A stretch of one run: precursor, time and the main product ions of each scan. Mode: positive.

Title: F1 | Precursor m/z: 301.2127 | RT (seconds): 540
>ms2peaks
240.234 0.529
269.268 0.076
301.213 1.000

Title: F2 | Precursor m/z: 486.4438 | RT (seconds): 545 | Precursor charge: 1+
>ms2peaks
256.165 0.135
292.253 0.144
328.282 0.196
336.371 0.223
339.368 0.215
360.367 0.369
375.379 0.193
387.291 0.223
399.379 0.441
404.100 0.706
405.351 0.166
423.003 0.130
425.314 0.139
426.369 0.297
428.446 0.258
443.320 0.994
444.247 0.130
454.270 0.146
458.432 0.286
467.683 0.289
468.365 1.000
469.396 0.776

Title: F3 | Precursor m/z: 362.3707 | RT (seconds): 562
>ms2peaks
91.054 0.261
268.334 1.000
270.314 0.213

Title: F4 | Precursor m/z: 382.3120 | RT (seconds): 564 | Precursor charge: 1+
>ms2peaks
159.199 0.063
173.177 0.069
265.288 0.040
282.259 0.173
283.345 0.059
300.316 1.000
322.339 0.087
363.419 0.133
364.408 0.158

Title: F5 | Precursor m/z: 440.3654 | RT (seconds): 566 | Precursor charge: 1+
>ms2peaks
241.169 0.057
269.293 0.044
302.308 0.083
312.369 0.046
336.254 0.047
367.286 0.051
379.328 0.063
380.289 0.083
381.349 0.052
382.294 0.359
408.350 0.055
422.459 1.000
423.379 0.354

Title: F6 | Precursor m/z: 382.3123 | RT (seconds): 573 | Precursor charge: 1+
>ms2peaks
117.116 0.046
159.116 0.048
173.197 0.084
257.323 0.056
300.261 1.000
301.246 0.081
322.289 0.162
323.290 0.054
338.321 0.067
347.306 0.094
354.380 0.042
363.398 0.193
364.375 0.299
365.329 0.045

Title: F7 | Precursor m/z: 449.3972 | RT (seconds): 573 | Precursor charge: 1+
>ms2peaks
103.130 0.033
222.006 0.062
225.099 0.032
225.216 0.033
229.273 0.038
282.244 0.661
324.040 0.038
327.228 0.072
449.393 1.000

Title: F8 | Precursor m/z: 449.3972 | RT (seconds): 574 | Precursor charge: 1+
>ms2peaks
167.993 0.077
169.041 0.056
239.220 0.069
282.264 1.000
327.364 0.120
337.182 0.095
367.252 0.550
389.430 0.067
391.367 0.059
405.491 0.058
431.282 0.138

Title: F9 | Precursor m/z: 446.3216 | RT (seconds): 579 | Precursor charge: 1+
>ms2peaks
268.265 1.000
311.307 0.124
446.322 0.375

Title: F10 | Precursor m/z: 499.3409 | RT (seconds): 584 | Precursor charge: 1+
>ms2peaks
290.226 0.199
327.345 0.309
332.183 0.259
350.793 0.339
357.297 0.187
407.414 0.329
409.490 0.161
411.189 0.339
417.330 0.810
438.526 0.322
439.517 0.747
440.522 0.154
441.449 0.390
453.518 0.238
458.412 0.283
463.503 0.243
467.327 0.614
468.355 0.244
480.588 0.422
481.451 1.000
482.419 0.884
490.519 0.172

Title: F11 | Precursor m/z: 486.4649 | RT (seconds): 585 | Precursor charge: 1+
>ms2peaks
99.944 0.062
102.128 1.000
104.993 0.089
114.141 0.056
120.152 0.062
167.930 0.064
201.079 0.055
323.816 0.060
328.231 0.187
376.171 0.066
425.880 0.067
426.914 0.067
459.779 0.061

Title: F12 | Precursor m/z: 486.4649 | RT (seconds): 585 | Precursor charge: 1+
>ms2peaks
102.118 1.000
317.248 0.041
327.374 0.048
328.300 0.075
354.808 0.080
359.260 0.048
360.299 0.090
385.286 0.242
399.319 0.097
403.477 0.142
404.423 0.141
426.475 0.050
427.350 0.107
428.322 0.136
441.515 0.083
445.653 0.049
468.541 0.170
469.485 0.086

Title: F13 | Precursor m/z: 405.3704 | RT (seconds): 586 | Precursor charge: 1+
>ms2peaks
127.160 0.068
133.144 0.090
171.008 0.044
177.189 0.054
195.117 1.000
238.182 0.064
251.314 0.045
264.256 0.064
271.277 0.073
283.970 0.044
285.191 0.061
294.321 0.102
309.360 0.042
323.127 0.067
327.197 0.534
333.343 0.046
345.197 0.093
369.335 0.072
387.301 0.292
388.348 0.104

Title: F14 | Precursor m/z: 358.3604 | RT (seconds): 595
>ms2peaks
106.119 0.124
115.032 0.288
116.109 0.138
130.145 0.149
268.294 0.405
269.214 0.252
296.354 0.222
297.324 0.427
339.414 1.000

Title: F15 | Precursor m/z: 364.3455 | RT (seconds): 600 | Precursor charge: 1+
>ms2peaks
112.128 0.049
253.253 0.074
254.284 0.210
271.310 0.240
272.290 1.000
289.334 0.063
290.286 0.718
345.393 0.171
346.328 0.595

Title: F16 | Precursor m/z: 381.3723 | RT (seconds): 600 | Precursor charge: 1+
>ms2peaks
91.014 0.718
121.850 0.724
148.127 1.000
169.913 0.738
171.997 0.804
262.224 0.734
355.190 0.821

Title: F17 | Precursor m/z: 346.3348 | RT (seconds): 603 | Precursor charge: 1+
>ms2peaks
81.086 0.041
95.059 0.040
97.098 0.055
98.076 0.048
121.046 0.103
135.179 0.099
149.086 0.046
150.177 0.044
157.172 0.040
253.243 0.143
254.293 0.374
270.324 0.040
271.306 0.336
272.296 1.000
290.305 0.138
328.391 0.087

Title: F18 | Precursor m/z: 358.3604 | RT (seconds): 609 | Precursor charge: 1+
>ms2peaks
88.029 0.042
106.136 0.090
115.022 0.167
116.137 0.108
130.105 0.059
145.152 0.049
147.107 0.086
268.264 0.236
269.300 0.184
297.251 0.395
313.340 0.049
339.335 1.000
340.421 0.216

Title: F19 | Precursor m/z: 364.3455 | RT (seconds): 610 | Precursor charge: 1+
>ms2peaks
253.319 0.099
254.280 0.246
271.341 0.238
272.289 1.000
289.314 0.070
290.285 0.696
345.341 0.202
346.345 0.681

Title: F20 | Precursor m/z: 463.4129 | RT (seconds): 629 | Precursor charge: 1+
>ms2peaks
105.070 0.647
252.185 0.137
275.858 0.184
296.261 1.000
305.760 0.149
313.155 0.137
333.134 0.272
337.385 0.140

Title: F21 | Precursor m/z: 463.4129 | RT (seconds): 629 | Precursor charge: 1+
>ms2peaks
133.078 0.042
221.201 0.053
239.264 0.068
296.309 1.000
299.237 0.067
338.400 0.086
357.328 0.082
385.418 0.129
403.340 0.788
421.265 0.040
422.284 0.083
430.287 0.041
445.472 0.442
446.282 0.152

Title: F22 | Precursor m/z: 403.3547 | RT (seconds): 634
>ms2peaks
98.978 0.165
109.118 0.046
123.037 0.075
255.227 0.136
284.347 0.104
288.338 0.064
305.130 0.041
311.275 0.055
314.267 0.081
321.134 0.086
329.243 0.301
343.246 1.000
347.340 0.042
359.240 0.696
361.223 0.085
367.170 0.045
368.304 0.078
369.357 0.056
371.397 0.092
385.434 0.620
386.456 0.133

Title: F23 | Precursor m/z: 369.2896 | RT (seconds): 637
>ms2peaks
104.112 0.116
164.135 0.149
175.073 0.087
176.923 0.088
181.232 0.150
251.207 0.160
284.260 0.117
295.109 0.145
300.674 0.136
308.262 0.499
309.332 0.502
310.361 0.317
323.336 0.093
324.376 0.097
325.290 0.117
327.160 1.000
333.351 0.106
335.307 0.089
337.357 0.312
351.327 0.642
352.255 0.102
355.267 0.179

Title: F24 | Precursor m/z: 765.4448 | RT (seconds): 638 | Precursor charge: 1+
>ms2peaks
601.545 0.086
602.424 1.000
604.295 0.043
659.788 0.529
660.530 0.788
661.502 0.170
663.179 0.075
680.196 0.061
683.410 0.092
689.630 0.043
702.599 0.050
703.349 0.049
705.404 0.059
721.462 0.084
746.496 0.067
747.603 0.132

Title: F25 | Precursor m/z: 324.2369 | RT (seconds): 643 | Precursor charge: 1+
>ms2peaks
135.081 1.000
324.238 0.239

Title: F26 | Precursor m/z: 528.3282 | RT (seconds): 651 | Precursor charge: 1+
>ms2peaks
121.034 0.087
131.044 1.000
197.094 0.524
207.083 0.095
209.122 0.196
225.146 0.494
251.184 0.106
287.201 0.079
301.160 0.746
303.270 0.085
310.327 0.061
329.215 0.163
405.272 0.474
445.345 0.054
468.393 0.047
496.854 0.046
509.490 0.354
510.483 0.181
511.428 0.053
519.192 0.393

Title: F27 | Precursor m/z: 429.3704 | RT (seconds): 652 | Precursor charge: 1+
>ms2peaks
230.261 0.078
247.156 0.152
255.147 0.094
295.240 0.123
308.174 0.098
309.249 0.209
311.258 0.704
318.953 0.134
330.300 0.075
341.013 1.000
342.193 0.070
344.179 0.138
353.234 0.081
355.307 0.071
359.017 0.103
368.698 0.080
371.305 0.292
383.316 0.110
392.427 0.066
400.376 0.090
411.192 0.294
412.056 0.091

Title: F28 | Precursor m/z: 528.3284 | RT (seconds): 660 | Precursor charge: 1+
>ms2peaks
105.070 1.000
209.133 0.526
310.200 0.060
327.228 0.041
329.191 0.068
509.395 0.155

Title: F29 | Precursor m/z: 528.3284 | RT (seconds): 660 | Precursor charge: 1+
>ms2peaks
131.023 0.192
197.143 0.072
209.078 0.992
225.032 0.330
251.179 0.072
301.093 0.117
309.147 0.083
310.255 0.084
329.245 0.186
405.209 0.560
433.248 0.051
509.405 1.000
510.417 0.253
511.347 0.043
519.195 0.120

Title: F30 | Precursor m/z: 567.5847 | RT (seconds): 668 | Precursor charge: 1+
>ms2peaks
283.294 0.057
284.298 1.000
429.407 0.125
507.487 0.046
509.500 0.098
549.447 0.142
550.423 0.086

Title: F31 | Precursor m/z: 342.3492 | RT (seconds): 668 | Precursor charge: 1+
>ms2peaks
102.119 0.301
135.053 0.325
150.082 0.367
190.800 0.342
203.851 0.311
204.093 0.331
238.136 0.290
243.724 0.289
247.289 0.336
283.265 0.907
297.302 0.649
300.329 1.000
302.036 0.323

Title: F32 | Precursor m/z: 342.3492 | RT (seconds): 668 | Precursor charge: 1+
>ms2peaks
88.095 0.103
128.083 0.100
139.887 0.111
184.215 0.114
207.212 0.149
211.009 0.096
241.193 0.099
255.152 0.154
260.059 0.151
268.334 0.156
282.262 0.374
283.294 0.594
285.244 0.099
287.333 0.125
297.360 0.305
300.240 0.414
301.302 0.125
310.161 0.115
324.324 1.000
325.346 0.225
326.271 0.100
332.168 0.104

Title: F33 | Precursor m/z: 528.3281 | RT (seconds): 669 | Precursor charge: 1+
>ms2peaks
121.011 0.046
131.040 0.612
197.119 0.289
207.122 0.096
209.134 0.390
223.188 0.066
225.137 0.462
251.166 0.437
287.166 0.066
301.153 0.312
329.330 0.238
355.227 0.072
393.174 0.094
405.257 0.481
445.417 0.078
470.488 0.043
509.459 0.137
510.482 0.283
511.461 0.069
519.182 1.000
519.932 0.098

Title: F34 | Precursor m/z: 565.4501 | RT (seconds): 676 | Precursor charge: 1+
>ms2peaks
281.187 0.191
299.256 0.303
308.301 0.093
310.244 0.105
323.178 0.115
355.272 0.128
397.248 0.549
398.273 0.671
427.401 0.084
444.442 0.116
445.464 0.236
467.339 0.130
478.448 0.117
480.489 0.284
489.341 0.084
505.392 0.356
507.359 0.658
521.512 0.087
529.282 0.101
532.438 0.091
547.392 1.000
548.504 0.258

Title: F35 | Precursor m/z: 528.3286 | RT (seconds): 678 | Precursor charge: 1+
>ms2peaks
121.090 0.055
131.031 1.000
197.072 0.455
207.220 0.138
209.147 0.071
223.115 0.053
225.204 0.462
251.158 0.389
287.320 0.066
301.226 0.572
327.266 0.072
329.336 0.088
355.289 0.070
405.276 0.400
445.358 0.080
446.321 0.053
470.389 0.057
509.535 0.214
510.524 0.151
511.436 0.108
519.087 0.389
519.917 0.048

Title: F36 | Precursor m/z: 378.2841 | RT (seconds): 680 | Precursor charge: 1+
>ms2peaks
100.113 0.904
135.081 1.000
378.285 0.216

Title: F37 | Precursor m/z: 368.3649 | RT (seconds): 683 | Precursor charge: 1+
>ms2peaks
97.051 0.062
100.108 0.109
113.074 0.046
187.081 0.137
228.123 0.055
241.213 0.121
251.273 0.077
269.204 0.974
272.283 0.064
282.259 0.044
286.229 0.230
308.320 0.133
309.277 0.192
316.382 0.069
324.372 1.000
332.275 0.069
340.289 0.081
351.377 0.160

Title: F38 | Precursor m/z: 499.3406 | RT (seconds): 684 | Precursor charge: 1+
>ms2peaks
173.223 0.181
261.301 0.167
265.191 0.142
295.233 0.436
332.287 0.579
333.305 0.147
339.274 0.153
364.309 0.160
369.309 0.215
379.342 0.140
397.302 0.171
417.215 0.448
431.296 0.170
439.358 0.325
453.362 0.183
455.276 0.152
466.412 0.146
467.716 0.210
471.424 0.168
480.508 0.274
481.422 0.436
482.535 1.000

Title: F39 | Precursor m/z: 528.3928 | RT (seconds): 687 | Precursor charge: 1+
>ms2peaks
131.120 0.048
295.188 1.000
311.327 0.059
330.376 0.078
441.453 0.119
443.529 0.067
445.419 0.101
446.340 0.093
469.858 0.065
470.735 0.054
475.036 0.077
496.713 0.043
509.572 0.066
510.531 0.260
511.535 0.143
518.862 0.152
519.567 0.355

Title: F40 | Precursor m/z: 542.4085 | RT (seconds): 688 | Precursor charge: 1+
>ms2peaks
286.216 0.044
295.106 1.000
370.331 0.054
396.230 0.047
397.165 0.047
401.053 0.047
423.449 0.058
441.224 0.086
482.331 0.048
484.334 0.078
485.207 0.048
495.488 0.051
496.511 0.048
497.191 0.044
500.431 0.090
510.490 0.065
523.426 0.093
524.338 0.126
525.458 0.165

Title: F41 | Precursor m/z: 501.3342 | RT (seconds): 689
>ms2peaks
96.936 0.699
195.063 0.841
202.122 1.000
324.020 0.814
428.765 0.847
450.715 0.902
487.815 0.798
494.364 0.884

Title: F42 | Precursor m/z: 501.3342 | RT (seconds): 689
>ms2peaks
189.086 0.596
291.325 0.200
295.301 0.479
296.167 0.654
313.258 0.206
347.344 0.269
357.218 0.500
360.346 0.336
360.948 0.249
384.193 0.443
385.061 0.378
412.406 0.259
414.329 0.281
432.916 0.533
440.937 0.758
441.853 0.308
443.287 0.474
456.974 0.233
482.399 0.626
483.798 1.000
484.437 0.720
486.179 0.320

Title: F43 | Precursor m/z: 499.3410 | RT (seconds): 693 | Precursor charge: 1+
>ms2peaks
126.076 0.206
227.281 0.276
235.178 0.252
237.003 0.220
249.215 0.438
295.755 0.205
331.925 0.458
337.323 0.362
343.209 0.698
367.424 0.800
379.238 0.272
389.426 0.221
414.208 0.533
417.224 0.295
421.362 0.682
431.127 0.323
437.431 1.000
438.497 0.418
441.661 0.457
480.553 0.473
481.585 0.781
482.444 0.614

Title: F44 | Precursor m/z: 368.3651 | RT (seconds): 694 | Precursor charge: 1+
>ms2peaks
129.068 0.132
137.095 0.183
149.951 0.106
156.133 0.104
168.091 0.129
205.252 0.172
225.180 0.150
244.300 0.222
245.179 0.135
259.247 0.184
286.325 0.215
287.037 0.164
298.251 0.141
300.299 0.138
308.306 0.124
309.386 1.000
311.239 0.157
312.288 0.156
323.237 0.136
340.350 0.127
350.335 0.796
351.358 0.465

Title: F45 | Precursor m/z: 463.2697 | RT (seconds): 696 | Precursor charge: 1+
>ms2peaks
144.836 0.074
164.860 0.079
184.091 0.113
229.942 0.076
268.264 0.229
300.814 0.078
301.161 1.000
301.735 0.083
302.170 0.170
324.156 0.084
356.356 0.081
405.008 0.077
463.263 0.774

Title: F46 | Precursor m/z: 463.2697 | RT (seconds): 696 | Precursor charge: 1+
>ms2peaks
239.125 0.043
254.309 0.062
268.319 0.238
296.257 0.154
301.133 1.000
303.325 0.048
351.205 0.218
381.376 0.062
401.204 0.051
403.207 0.081
405.243 0.099
431.375 0.087
444.392 0.077
445.474 0.206
446.149 0.311

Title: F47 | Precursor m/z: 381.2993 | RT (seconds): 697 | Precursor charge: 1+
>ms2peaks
100.112 0.006
381.299 1.000

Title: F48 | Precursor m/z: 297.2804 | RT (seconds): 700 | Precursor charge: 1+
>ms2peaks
296.239 0.149
296.298 0.027
296.327 0.024
297.059 0.005
297.149 0.007
297.245 0.033
297.280 1.000
297.305 0.008
297.330 0.025
297.344 0.008

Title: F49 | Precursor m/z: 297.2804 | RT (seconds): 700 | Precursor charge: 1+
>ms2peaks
121.073 0.095
135.107 0.155
149.057 0.051
163.171 0.044
171.002 0.075
197.165 0.057
207.113 0.064
212.253 0.085
224.030 0.065
251.300 0.046
255.248 0.091
279.218 1.000

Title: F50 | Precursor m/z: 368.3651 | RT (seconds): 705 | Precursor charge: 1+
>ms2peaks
90.991 0.053
95.091 0.058
123.086 0.060
129.091 0.055
182.072 0.096
193.204 0.041
200.054 0.158
212.079 0.046
214.165 0.060
259.179 0.325
263.121 0.110
277.235 0.061
284.275 0.051
286.262 0.580
287.200 0.054
308.265 0.143
309.376 0.715
311.161 0.050
324.363 0.583
326.268 0.157
350.253 1.000
351.291 0.349

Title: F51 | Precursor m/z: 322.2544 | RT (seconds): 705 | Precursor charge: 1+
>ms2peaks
103.943 0.005
122.159 0.006
125.129 0.006
138.048 0.006
177.786 0.006
231.250 0.006
232.807 0.006
276.938 0.006
322.255 1.000

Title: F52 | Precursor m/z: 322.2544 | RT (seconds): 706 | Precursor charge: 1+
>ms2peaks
97.086 0.086
123.020 0.252
139.129 0.152
237.261 0.406
240.302 0.276
249.230 1.000
252.285 0.502
266.260 0.168
276.274 0.090
278.799 0.202
280.301 0.078
280.986 0.347
286.275 0.398
304.189 0.432
305.175 0.202
315.176 0.116

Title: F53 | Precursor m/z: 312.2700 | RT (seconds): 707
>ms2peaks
311.262 0.060
311.291 0.010
311.316 1.000
312.180 0.009
312.272 0.160
312.325 0.310
312.364 0.011

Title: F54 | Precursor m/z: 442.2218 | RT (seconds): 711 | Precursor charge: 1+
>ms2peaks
309.339 0.125
315.274 0.200
316.157 0.153
338.398 0.043
355.239 0.046
357.143 0.050
360.125 1.000
361.148 0.125
410.460 0.058
423.349 0.096
424.401 0.168
425.376 0.087

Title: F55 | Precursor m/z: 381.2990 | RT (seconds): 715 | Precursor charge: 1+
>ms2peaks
380.237 0.015
380.302 0.031
380.351 1.000
380.387 0.016
381.263 0.006
381.299 0.442
381.350 0.254

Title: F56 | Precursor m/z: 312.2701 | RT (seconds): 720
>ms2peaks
128.954 0.008
269.267 0.010
283.284 0.012
312.270 1.000

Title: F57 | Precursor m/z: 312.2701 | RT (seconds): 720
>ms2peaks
81.107 0.081
101.052 0.064
107.130 0.066
109.102 0.051
126.140 0.071
135.051 0.052
143.113 0.054
151.141 0.109
158.030 0.058
192.230 0.053
209.218 0.069
253.225 0.054
256.322 0.054
268.289 1.000
269.333 0.433
276.177 0.071
280.312 0.046
283.311 0.217
294.340 0.450
295.262 0.085
303.288 0.099

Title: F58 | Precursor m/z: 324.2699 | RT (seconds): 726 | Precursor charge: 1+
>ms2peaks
88.086 0.199
95.004 0.294
157.088 0.576
165.011 0.149
167.023 0.198
184.170 0.270
186.139 0.695
189.919 0.053
202.256 0.093
234.904 0.094
239.125 0.121
242.268 0.209
263.129 0.696
264.286 0.123
282.197 0.289
292.243 0.131
296.363 0.157
296.965 0.058
306.364 1.000
307.312 0.838
309.326 0.130

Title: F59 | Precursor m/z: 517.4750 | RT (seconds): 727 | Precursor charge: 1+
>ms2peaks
219.175 0.689
268.265 0.155
299.307 1.000

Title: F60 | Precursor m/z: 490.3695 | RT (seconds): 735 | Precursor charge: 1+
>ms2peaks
252.102 0.248
309.385 0.181
320.371 0.160
332.234 0.220
342.232 0.169
343.263 0.202
346.268 0.211
351.070 0.277
357.311 0.425
361.342 0.161
365.359 0.222
367.011 0.297
371.232 0.160
377.187 0.189
405.397 0.182
409.022 0.373
444.345 0.222
459.886 0.138
471.198 0.233
472.523 1.000
473.395 0.835
481.232 0.437

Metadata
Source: Homo sapiens
MS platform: LTQ Orbitrap Velos
Study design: Lipidomics of human HEK293T cells to see how SARS-CoV-2 changes host lipids. Cells were either infected with SARS-CoV-2 or mock-infected, or transfected with individual viral proteins or an empty vector control.
This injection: time: 48 h; material: cells; strain: HEK293T
Data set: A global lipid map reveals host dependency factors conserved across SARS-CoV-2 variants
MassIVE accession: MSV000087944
